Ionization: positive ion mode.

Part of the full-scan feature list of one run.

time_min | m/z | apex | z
1.39 | 189.041 | 1.6e1 | -
1.39 | 229.158 | 1.2e1 | -
1.40 | 185.950 | 1.3e1 | -
1.40 | 117.937 | 8.1e0 | -
1.40 | 114.076 | 6.1e0 | -
1.40 | 306.982 | 6.1e0 | -
1.40 | 101.019 | 5.1e0 | -
1.40 | 115.039 | 1.7e1 | -
1.42 | 104.056 | 2.5e1 | -
1.42 | 151.067 | 1.1e1 | -
1.43 | 158.965 | 2.8e1 | -
1.43 | 128.955 | 1.9e1 | -
1.44 | 113.970 | 3.1e1 | -
1.44 | 156.003 | 9.1e0 | -
1.45 | 299.987 | 1.1e1 | -
1.45 | 147.077 | 7.1e0 | -
1.45 | 137.051 | 5.1e0 | -
1.46 | 107.071 | 5.1e0 | -
1.47 | 320.152 | 1.6e1 | -
1.47 | 381.098 | 1.2e1 | -
1.47 | 106.055 | 7.1e0 | -
1.48 | 247.133 | 3.7e1 | -
1.48 | 323.097 | 1.4e1 | -
1.49 | 175.026 | 3.3e1 | -
1.49 | 323.085 | 1.3e1 | -
1.49 | 163.097 | 6.1e0 | -
1.50 | 187.109 | 2.1e1 | -
1.50 | 291.959 | 2.0e1 | -
1.50 | 189.043 | 1.4e1 | -
1.51 | 248.037 | 1.9e1 | -
1.51 | 201.958 | 3.1e1 | -
1.52 | 346.131 | 2.0e1 | -
1.52 | 336.953 | 9.1e0 | -
1.52 | 116.073 | 8.1e0 | -
1.52 | 145.966 | 6.1e0 | -
1.52 | 163.104 | 5.1e0 | -
1.53 | 130.969 | 1.4e1 | -
1.53 | 230.162 | 6.1e0 | -
1.55 | 332.143 | 1.3e1 | -
1.55 | 202.955 | 1.0e1 | -
1.55 | 263.010 | 9.1e0 | -
1.55 | 107.070 | 5.1e0 | -
1.57 | 143.959 | 1.6e1 | -
1.58 | 143.030 | 7.1e0 | -
1.59 | 130.055 | 2.5e1 | -
1.59 | 128.958 | 1.7e1 | -
1.60 | 228.971 | 2.4e1 | -
1.60 | 158.011 | 8.4e0 | -
1.60 | 163.098 | 6.1e0 | -
1.61 | 211.970 | 2.2e1 | -
1.61 | 104.114 | 8.1e0 | -
1.61 | 337.096 | 7.1e0 | -
1.62 | 117.943 | 1.1e1 | -
1.62 | 645.163 | 5.1e0 | -
1.62 | 160.103 | 7.1e0 | -
1.63 | 121.067 | 2.1e1 | -
1.63 | 263.959 | 9.9e0 | -
1.63 | 135.943 | 5.1e0 | -
1.64 | 158.966 | 3.6e1 | -
1.64 | 348.087 | 7.1e0 | -
1.67 | 182.081 | 1.9e1 | -
1.67 | 143.960 | 1.2e1 | -
1.67 | 107.954 | 5.1e0 | -
1.68 | 155.005 | 1.9e1 | -
1.69 | 643.169 | 2.4e1 | -
1.70 | 107.075 | 5.1e0 | -
1.71 | 114.082 | 9.4e0 | -
1.71 | 118.946 | 6.1e0 | -
1.72 | 514.140 | 1.8e1 | -
1.72 | 323.089 | 1.7e1 | -
1.73 | 130.972 | 2.0e1 | -
1.73 | 102.093 | 2.0e1 | -
1.74 | 104.106 | 1.1e1 | -
1.74 | 142.974 | 9.1e0 | -
1.75 | 128.953 | 1.8e1 | -
1.77 | 514.130 | 1.3e1 | -
1.80 | 330.058 | 3.3e1 | -
1.80 | 158.963 | 3.1e1 | -
1.82 | 345.013 | 1.3e1 | -
1.82 | 169.014 | 1.0e1 | -
1.83 | 155.002 | 2.2e1 | -
1.83 | 115.041 | 7.2e0 | -
1.84 | 143.967 | 1.5e1 | -
1.84 | 186.963 | 1.4e1 | -
1.84 | 114.977 | 1.3e1 | -
1.85 | 114.078 | 5.6e0 | -
1.86 | 145.015 | 6.8e0 | -
1.87 | 130.051 | 3.1e1 | -
1.87 | 485.120 | 2.4e1 | -
1.87 | 275.572 | 1.4e1 | -
1.87 | 172.966 | 5.1e0 | -
1.88 | 130.056 | 4.3e1 | -
1.88 | 538.130 | 2.9e1 | -
1.88 | 269.581 | 1.1e1 | -
1.88 | 381.092 | 1.0e1 | -
1.88 | 299.077 | 1.0e1 | -
1.89 | 241.161 | 2.9e1 | -
1.89 | 152.058 | 2.6e1 | -
1.89 | 275.019 | 9.5e0 | -
1.89 | 217.959 | 2.9e1 | -
